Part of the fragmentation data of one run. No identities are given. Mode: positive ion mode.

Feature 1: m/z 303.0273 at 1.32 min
m/z = 105.9515; 190.0047; 190.9886; 218.9835; 233.0105; 293.3521
INTENSITY = 3.1; 3.7; 32.4; 100.0; 36.6; 2.6

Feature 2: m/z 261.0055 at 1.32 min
m/z = 190.0032; 190.9883; 218.9832; 233.0098
INTENSITY = 13.2; 84.5; 100.0; 10.0

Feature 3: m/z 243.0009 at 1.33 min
m/z = 109.0063; 135.9992; 136.9965; 155.0064; 163.9941; 164.9911; 173.9791; 174.9754; 190.9884; 191.0061; 191.9894; 192.9861; 202.9707; 218.9823; 219.9843; 220.9813
INTENSITY = 2.5; 3.3; 10.6; 7.7; 8.5; 32.8; 4.2; 9.8; 6.8; 4.3; 42.4; 98.1; 11.6; 3.2; 29.3; 100.0

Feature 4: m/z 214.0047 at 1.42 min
m/z = 120.9164; 134.9984; 153.0093; 162.9935; 165.9520; 169.9755; 172.9779; 175.9364; 190.9885; 193.9464
INTENSITY = 5.5; 16.7; 9.3; 100.0; 12.6; 5.9; 9.1; 13.3; 95.0; 35.8

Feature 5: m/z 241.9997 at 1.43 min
m/z = 134.9986; 153.0092; 162.9936; 190.9886; 218.9836
INTENSITY = 10.7; 12.1; 28.3; 100.0; 92.2

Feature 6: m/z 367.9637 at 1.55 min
m/z = 90.0010; 127.0483; 133.0533; 200.0403; 215.9940; 216.0144; 231.9884; 320.9493
INTENSITY = 2.9; 2.5; 2.3; 9.2; 2.0; 100.0; 36.0; 2.7

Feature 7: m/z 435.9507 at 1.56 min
m/z = 200.0411; 216.0143; 231.9885; 271.0618; 279.7301
INTENSITY = 7.4; 100.0; 23.9; 4.4; 5.0

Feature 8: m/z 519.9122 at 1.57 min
m/z = 174.1493; 204.9760; 216.0143; 231.9883; 253.9701; 270.0636; 281.0045
INTENSITY = 3.4; 3.5; 100.0; 65.6; 9.1; 3.1; 3.1

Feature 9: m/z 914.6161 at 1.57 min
m/z = 122.9241; 187.0973; 190.9117; 206.8648; 206.8857; 223.0237; 258.8983; 274.8733; 290.8471; 329.9043; 367.2672; 628.6071; 796.3586
INTENSITY = 84.4; 4.4; 37.5; 7.2; 100.0; 6.0; 16.2; 91.4; 38.9; 4.4; 5.6; 4.7; 4.7

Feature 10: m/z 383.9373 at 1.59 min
m/z = 212.8409; 214.8406; 216.0146; 231.9884; 255.2043; 346.1425
INTENSITY = 7.6; 7.4; 91.0; 100.0; 6.6; 6.4

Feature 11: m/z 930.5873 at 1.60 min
m/z = 122.9241; 190.9114; 206.8647; 206.8856; 231.9873; 274.8729; 290.8471; 330.3192; 372.7466; 522.6934; 754.6249; 905.5786
INTENSITY = 61.6; 16.9; 6.9; 100.0; 3.6; 54.6; 43.8; 4.2; 5.8; 3.7; 4.5; 3.4

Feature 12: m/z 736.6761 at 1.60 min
m/z = 80.0572; 122.9242; 196.8680; 206.8856; 212.8421; 231.9880; 264.8558; 274.8724; 280.8295; 290.8480; 296.8038; 321.8729; 332.8434; 348.8170; 364.7921; 386.2105; 606.9475
INTENSITY = 3.8; 22.7; 18.0; 32.1; 100.0; 9.2; 19.8; 7.8; 47.1; 18.2; 11.1; 4.5; 9.4; 15.1; 6.9; 4.7; 5.0

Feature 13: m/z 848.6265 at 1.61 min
m/z = 90.0493; 90.9717; 122.9241; 124.9224; 190.9118; 192.9098; 206.8858; 208.8841; 216.0513; 258.9005; 274.8736; 276.8023; 276.8719; 290.8472; 292.8457; 548.1269; 757.6459
INTENSITY = 2.4; 2.4; 74.6; 19.1; 29.6; 7.6; 100.0; 42.4; 2.7; 6.0; 46.7; 3.7; 19.3; 25.6; 14.9; 3.0; 3.1

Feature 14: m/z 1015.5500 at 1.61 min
m/z = 122.9241; 124.9228; 190.9116; 198.1725; 206.8857; 208.8838; 274.8733; 276.8712; 290.8472; 292.8456; 358.8350; 403.9644; 426.8242; 868.1902
INTENSITY = 62.2; 9.7; 18.1; 3.5; 100.0; 31.4; 56.4; 23.0; 61.3; 26.0; 5.4; 4.1; 4.5; 4.4

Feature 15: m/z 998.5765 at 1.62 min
m/z = 96.8908; 122.9241; 190.9118; 206.8858; 208.8827; 208.9716; 258.9003; 274.8735; 274.9052; 290.8474; 292.8434; 358.8359; 442.7971
INTENSITY = 2.6; 67.2; 24.0; 100.0; 3.1; 3.6; 9.8; 83.1; 5.2; 52.3; 4.9; 4.3; 3.3

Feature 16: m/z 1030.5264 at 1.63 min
m/z = 122.9241; 190.9113; 206.8856; 208.9719; 274.8729; 290.8473; 326.2552; 400.7230; 442.7976; 652.0831; 755.2060
INTENSITY = 43.1; 8.8; 100.0; 14.0; 26.6; 59.9; 4.0; 4.2; 6.3; 5.1; 4.1

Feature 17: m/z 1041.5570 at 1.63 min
m/z = 84.0276; 120.0420; 122.9241; 134.8741; 188.8203; 206.8857; 208.9721; 227.2369; 268.0460; 274.8732; 290.8472; 292.8465; 292.9343; 341.3676; 360.9283; 755.4274
INTENSITY = 8.5; 8.5; 50.6; 8.2; 8.1; 57.2; 100.0; 8.6; 8.7; 38.4; 52.9; 12.0; 18.3; 9.4; 9.7; 9.3

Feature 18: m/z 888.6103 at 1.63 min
m/z = 122.9240; 206.8852; 208.9725; 210.9699; 212.8416; 274.8728; 290.8472; 629.2147
INTENSITY = 46.3; 47.7; 100.0; 29.0; 23.4; 43.8; 42.8; 15.3

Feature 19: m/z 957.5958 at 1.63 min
m/z = 122.9242; 181.9599; 192.9983; 206.8859; 208.8850; 208.9723; 209.9752; 210.9709; 274.8737; 290.8475; 292.8456; 292.9344; 314.9182; 330.8889; 515.0482; 692.7343; 823.4523
INTENSITY = 23.7; 4.6; 6.2; 25.9; 7.6; 100.0; 6.3; 14.7; 13.6; 25.4; 5.9; 17.7; 5.7; 9.4; 5.8; 5.6; 5.7

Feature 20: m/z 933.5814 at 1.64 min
m/z = 122.9240; 192.9986; 206.8861; 208.8847; 208.9724; 210.9710; 230.9540; 246.9296; 274.8738; 276.9615; 292.9348; 294.9302; 314.9161; 330.8931; 363.0090; 378.9816; 384.9917; 400.9649
INTENSITY = 5.7; 16.0; 9.1; 3.2; 100.0; 12.9; 4.1; 3.0; 3.4; 7.0; 9.4; 3.3; 7.5; 3.2; 12.0; 5.7; 6.1; 11.1

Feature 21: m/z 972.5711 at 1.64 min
m/z = 138.1549; 187.9378; 192.9983; 208.9722; 209.9756; 210.9704; 246.9285; 363.0076; 378.9817; 382.8523; 384.9901; 385.7028; 400.9610; 416.9407; 492.9439; 600.8998; 867.7803
INTENSITY = 3.8; 5.2; 14.6; 100.0; 7.4; 25.7; 5.5; 8.6; 10.8; 5.6; 7.5; 4.2; 5.6; 6.2; 5.2; 5.2; 4.4

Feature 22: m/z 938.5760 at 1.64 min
m/z = 122.9243; 134.1114; 192.9987; 208.9723; 210.9709; 238.9053; 292.9372; 363.0085; 378.9830; 384.9908; 400.9592; 873.9297
INTENSITY = 3.8; 3.4; 20.2; 100.0; 15.2; 4.2; 3.6; 11.0; 8.9; 6.4; 7.8; 3.6

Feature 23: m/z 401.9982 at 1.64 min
m/z = 85.1055; 208.9720; 231.9381; 231.9883; 233.9855; 383.3535
INTENSITY = 4.9; 16.1; 10.6; 100.0; 5.4; 6.3

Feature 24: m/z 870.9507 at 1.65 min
m/z = 192.9985; 207.0145; 208.9725; 210.9711; 222.9883; 230.9545; 246.9287; 363.0090; 378.9834; 400.9655; 416.9388
INTENSITY = 34.0; 3.0; 100.0; 4.6; 3.8; 2.6; 3.0; 11.1; 4.0; 6.0; 2.0

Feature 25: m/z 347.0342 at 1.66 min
m/z = 159.0138; 159.9978; 175.9716; 177.0244; 192.9983
INTENSITY = 2.3; 6.7; 6.1; 32.5; 100.0

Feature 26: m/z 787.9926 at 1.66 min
m/z = 191.9465; 192.9983; 194.9959; 208.9722; 209.9743; 210.9706; 344.9969; 347.0357; 363.0077; 365.0032; 378.9828
INTENSITY = 2.1; 35.6; 3.7; 100.0; 5.2; 24.1; 2.4; 2.9; 7.8; 2.3; 2.9

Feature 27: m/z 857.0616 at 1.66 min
m/z = 177.0245; 192.9984; 208.9723; 210.9706; 344.9986; 346.9952; 347.0344; 363.0075; 384.9889
INTENSITY = 2.5; 66.0; 100.0; 13.3; 6.3; 3.0; 8.8; 8.2; 3.1

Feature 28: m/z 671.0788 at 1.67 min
m/z = 177.0244; 192.9985; 194.9968; 208.9725; 210.9706; 329.0261; 331.0224; 331.0611; 345.0023; 346.9967; 347.0362; 369.0178
INTENSITY = 17.2; 100.0; 4.8; 63.4; 18.6; 7.1; 2.2; 5.9; 3.7; 5.7; 9.5; 3.1

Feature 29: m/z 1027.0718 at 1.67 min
m/z = 192.9985; 208.9725; 209.9756; 210.9707; 344.9994; 346.9954; 347.0357; 363.0089; 378.9831; 384.9893
INTENSITY = 28.4; 100.0; 3.5; 17.4; 11.9; 2.9; 7.0; 10.9; 4.5; 3.0

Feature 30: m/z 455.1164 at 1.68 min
m/z = 112.8951; 118.9929; 160.8476; 455.1163
INTENSITY = 17.6; 5.6; 5.4; 100.0

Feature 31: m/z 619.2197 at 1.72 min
m/z = 87.0550; 116.0338; 127.0384; 133.0603; 289.0144; 348.2998; 378.1451; 590.0953
INTENSITY = 15.3; 3.9; 3.3; 100.0; 2.7; 2.9; 2.6; 2.9

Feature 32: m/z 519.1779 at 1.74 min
m/z = 96.8904; 117.0291; 134.0556; 177.0614; 177.0874; 237.9660; 364.0109; 430.4576; 442.8203
INTENSITY = 5.6; 28.4; 100.0; 70.9; 8.4; 6.0; 6.5; 6.2; 7.1

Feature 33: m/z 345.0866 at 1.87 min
m/z = 148.0390; 152.0563; 153.0404; 158.0811; 166.0495; 184.0602
INTENSITY = 8.9; 100.0; 7.9; 2.3; 88.8; 42.7

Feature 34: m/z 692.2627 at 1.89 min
m/z = 136.0614; 268.1038
INTENSITY = 100.0; 27.4

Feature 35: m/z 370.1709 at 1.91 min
m/z = 86.0960; 132.1015; 143.9173; 150.9504
INTENSITY = 100.0; 61.9; 3.5; 3.5

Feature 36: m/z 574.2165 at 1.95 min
m/z = 104.0524; 131.0698; 133.0314; 150.0579; 311.2635; 436.0181
INTENSITY = 31.0; 9.8; 49.7; 100.0; 3.2; 3.6

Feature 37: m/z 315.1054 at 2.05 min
m/z = 93.8515; 153.0535; 168.8889; 173.4974; 173.5164; 195.4732; 315.1051
INTENSITY = 5.5; 5.2; 5.2; 15.5; 33.9; 5.4; 100.0

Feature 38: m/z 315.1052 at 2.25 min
m/z = 112.8897; 160.0442; 164.1159; 170.8925; 244.0050; 315.1049
INTENSITY = 4.9; 4.7; 5.8; 5.2; 5.4; 100.0

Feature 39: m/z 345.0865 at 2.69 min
m/z = 148.0390; 152.0563; 153.0404; 166.0495; 184.0602; 197.0551; 214.0816
INTENSITY = 10.5; 46.2; 3.3; 100.0; 49.7; 3.0; 3.0

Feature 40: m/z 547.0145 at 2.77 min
m/z = 139.0028; 169.7919; 173.0021; 177.0541; 216.9916; 235.0030; 239.0126; 257.0239; 264.9924; 267.0081; 283.0026; 292.9868; 301.0135; 310.9979; 329.0080; 336.9773; 354.9875; 372.9982
INTENSITY = 9.6; 6.5; 9.3; 8.7; 27.5; 31.0; 22.3; 16.2; 11.4; 27.9; 43.1; 12.9; 10.4; 92.2; 34.7; 43.4; 89.6; 100.0

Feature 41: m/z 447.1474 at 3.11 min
m/z = 134.0506; 285.0757; 315.1051; 358.9789; 447.1470
INTENSITY = 4.5; 41.6; 7.9; 6.0; 100.0

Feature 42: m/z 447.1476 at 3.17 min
m/z = 102.1114; 285.0752; 315.1044; 352.3367; 447.1468
INTENSITY = 2.7; 22.8; 11.7; 3.0; 100.0

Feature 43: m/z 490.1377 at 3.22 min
m/z = 145.0279; 173.1010; 173.5073; 173.5221; 177.0544; 206.6689; 209.7199
INTENSITY = 13.8; 2.8; 15.7; 3.3; 100.0; 2.8; 2.4

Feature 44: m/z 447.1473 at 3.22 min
m/z = 229.9540; 285.0754; 315.1047; 447.1465
INTENSITY = 1.8; 12.1; 10.3; 100.0

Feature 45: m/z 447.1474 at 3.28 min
m/z = 95.9091; 121.9021; 285.0749; 288.0528; 315.1045; 317.0840; 447.1469
INTENSITY = 1.6; 1.6; 13.0; 1.4; 10.8; 1.7; 100.0

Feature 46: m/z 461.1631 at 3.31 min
m/z = 161.8241; 185.0171; 329.1211; 355.0842; 461.1628
INTENSITY = 4.3; 4.8; 10.8; 5.8; 100.0

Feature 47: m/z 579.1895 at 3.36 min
m/z = 173.4611; 173.4783; 173.4961; 173.5183; 281.1416; 315.1059; 579.1897
INTENSITY = 5.3; 5.1; 14.9; 25.4; 5.0; 5.5; 100.0

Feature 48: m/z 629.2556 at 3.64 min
m/z = 146.0596; 159.0914; 188.0704; 205.0969
INTENSITY = 7.1; 3.2; 100.0; 10.9

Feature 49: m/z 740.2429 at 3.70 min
m/z = 122.0266; 125.0590; 153.0544; 195.0650; 195.0854; 700.8604
INTENSITY = 14.8; 3.3; 29.9; 100.0; 5.7; 3.5

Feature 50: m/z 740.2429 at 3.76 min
m/z = 122.0265; 153.0543; 195.0650; 474.4641
INTENSITY = 14.8; 30.3; 100.0; 2.1

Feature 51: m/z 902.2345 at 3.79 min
m/z = 185.9608; 215.9715; 220.0031; 221.9981; 223.9770; 244.0028; 258.0190; 262.0140; 270.0189; 271.9969; 275.9924; 287.9925; 288.0267; 297.9753; 298.0135; 328.0249; 346.0347; 347.0425
INTENSITY = 9.8; 13.0; 9.4; 8.3; 6.0; 38.8; 11.9; 13.1; 29.6; 7.3; 12.9; 31.7; 6.2; 6.9; 100.0; 13.8; 72.2; 27.3

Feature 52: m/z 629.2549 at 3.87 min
m/z = 146.0598; 188.0706; 205.0972
INTENSITY = 7.8; 100.0; 11.9

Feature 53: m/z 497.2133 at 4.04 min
m/z = 107.9754; 134.9006; 146.0600; 188.0706; 205.0972; 306.8648
INTENSITY = 3.1; 3.3; 11.4; 100.0; 6.8; 2.9

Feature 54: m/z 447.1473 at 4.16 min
m/z = 118.0482; 210.9383; 285.0757; 307.0609; 315.1048; 447.1475
INTENSITY = 2.8; 2.8; 33.6; 3.2; 9.5; 100.0

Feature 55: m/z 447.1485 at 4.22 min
m/z = 133.0418; 207.8064; 216.1133; 230.8142; 285.0755; 312.8422; 315.1050; 447.1473
INTENSITY = 3.5; 3.6; 3.8; 3.6; 37.7; 3.3; 9.8; 100.0

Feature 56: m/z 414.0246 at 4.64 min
m/z = 175.9765; 181.0492; 198.1397; 225.9921; 238.9632; 244.0034; 253.9880; 285.3171; 287.9936; 293.9822; 306.0048; 320.0005
INTENSITY = 9.3; 100.0; 4.8; 11.9; 6.6; 6.9; 6.8; 5.8; 17.6; 31.1; 7.7; 6.4

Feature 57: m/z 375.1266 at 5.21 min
m/z = 175.0395; 211.0746; 223.0746; 236.0473; 239.0695; 240.0780; 251.0707; 268.0733; 279.0641; 283.0965; 285.0757; 299.0914; 303.2723; 311.0919; 313.1272; 329.1017; 332.6705; 375.1273
INTENSITY = 5.6; 14.1; 5.7; 8.5; 10.0; 13.6; 10.9; 16.6; 10.2; 70.3; 8.6; 100.0; 5.0; 46.1; 8.2; 21.2; 5.3; 16.2

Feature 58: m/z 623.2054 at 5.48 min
m/z = 95.0968; 109.1408; 146.0596; 159.0910; 188.0706; 205.0966; 237.0576; 299.0920; 330.3815; 412.8874; 476.8293
INTENSITY = 2.7; 2.4; 13.3; 3.2; 100.0; 7.4; 2.7; 77.0; 2.6; 2.8; 3.5

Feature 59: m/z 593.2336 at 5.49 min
m/z = 146.0600; 155.0703; 159.0917; 165.2137; 188.0705; 205.0970; 227.0916; 246.1086; 269.0814; 499.5024
INTENSITY = 9.9; 12.0; 3.7; 2.2; 100.0; 8.9; 17.1; 2.4; 21.0; 3.0

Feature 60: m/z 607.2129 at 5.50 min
m/z = 135.8849; 146.0599; 159.0911; 188.0705; 205.0974; 350.6902; 490.1140; 604.4293
INTENSITY = 2.2; 10.6; 2.6; 100.0; 10.4; 2.1; 2.0; 2.2

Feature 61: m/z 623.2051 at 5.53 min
m/z = 146.0599; 188.0705; 205.0971; 299.0914
INTENSITY = 10.4; 100.0; 7.1; 44.8

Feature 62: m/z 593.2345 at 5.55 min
m/z = 146.0600; 155.0701; 181.0489; 188.0706; 205.0970; 209.0810; 227.0913; 269.0813; 409.4440
INTENSITY = 8.7; 10.7; 3.7; 100.0; 6.9; 2.3; 17.5; 12.5; 2.1

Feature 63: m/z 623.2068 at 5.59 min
m/z = 118.0645; 144.0804; 146.0597; 188.0706; 205.0971; 299.0921
INTENSITY = 2.3; 2.1; 11.0; 100.0; 7.7; 29.7

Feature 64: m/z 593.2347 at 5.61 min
m/z = 146.0599; 155.0701; 159.0913; 188.0706; 205.0969; 227.0915; 269.0813
INTENSITY = 10.1; 7.7; 2.0; 100.0; 8.4; 10.6; 9.7

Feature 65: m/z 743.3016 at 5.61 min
m/z = 146.0597; 188.0704; 205.0970; 246.1108
INTENSITY = 10.4; 100.0; 10.3; 2.1

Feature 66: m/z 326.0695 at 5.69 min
m/z = 159.0437; 178.0493; 183.8645; 184.0844; 205.0462; 252.0505
INTENSITY = 100.0; 11.7; 4.9; 4.8; 5.5; 5.0

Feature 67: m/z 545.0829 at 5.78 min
m/z = 123.0433; 173.9612; 185.9601; 190.0319; 199.9766; 215.9726; 233.9821; 235.9768; 246.9924; 251.8693; 258.9921; 275.9925; 277.0007; 294.0032; 297.0871; 365.0809
INTENSITY = 12.6; 15.6; 13.3; 12.5; 9.0; 14.9; 20.5; 11.6; 40.9; 7.1; 15.0; 100.0; 11.6; 22.5; 6.0; 7.6

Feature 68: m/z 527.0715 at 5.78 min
m/z = 115.8591; 123.0433; 131.9500; 188.0698; 202.1615; 234.9905; 271.9999; 275.9925; 277.0017; 290.0085; 349.0223; 378.0250; 397.7841
INTENSITY = 6.2; 6.6; 5.2; 30.4; 5.3; 7.6; 7.0; 100.0; 8.9; 9.7; 9.0; 20.1; 6.1

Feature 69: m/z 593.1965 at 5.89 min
m/z = 146.0600; 188.0704; 205.0970; 266.9604; 269.0818
INTENSITY = 11.2; 100.0; 4.1; 2.4; 17.9

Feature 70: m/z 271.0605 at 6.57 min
m/z = 101.9926; 115.6364; 138.8755; 148.5147; 148.5258; 173.5063; 233.3945; 271.0599
INTENSITY = 6.0; 5.7; 6.1; 11.2; 7.8; 16.6; 5.3; 100.0

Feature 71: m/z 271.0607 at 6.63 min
m/z = 93.8966; 108.1001; 130.8710; 168.1536; 174.9007; 187.8599; 271.0600
INTENSITY = 4.5; 4.7; 4.1; 4.6; 4.6; 5.0; 100.0

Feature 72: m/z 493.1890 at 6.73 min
m/z = 112.4507; 125.5941; 137.6560; 173.5064; 190.1902; 227.6497; 228.2936; 282.5121; 361.1463; 493.1895
INTENSITY = 5.9; 5.4; 6.8; 55.6; 6.9; 5.8; 6.7; 6.0; 12.2; 100.0

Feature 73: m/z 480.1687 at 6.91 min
m/z = 85.0282; 120.1479; 137.0602; 153.0179; 247.1694; 301.0712
INTENSITY = 4.9; 3.7; 4.3; 100.0; 3.1; 18.2

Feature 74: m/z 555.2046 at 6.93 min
m/z = 131.9741; 200.8595; 216.0879; 230.1045; 240.0869; 300.1090; 343.1149; 361.1284; 393.1519
INTENSITY = 5.1; 4.9; 56.7; 6.0; 9.4; 100.0; 8.1; 6.6; 25.3

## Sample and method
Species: Sorghum bicolor
MS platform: Orbitrap Fusion
Study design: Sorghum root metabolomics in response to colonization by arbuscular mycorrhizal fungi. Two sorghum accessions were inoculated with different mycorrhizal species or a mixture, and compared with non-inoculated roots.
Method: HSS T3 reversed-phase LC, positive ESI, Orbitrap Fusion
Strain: accession PI29
Material: root
Project: Sorghum Root Metabolomics
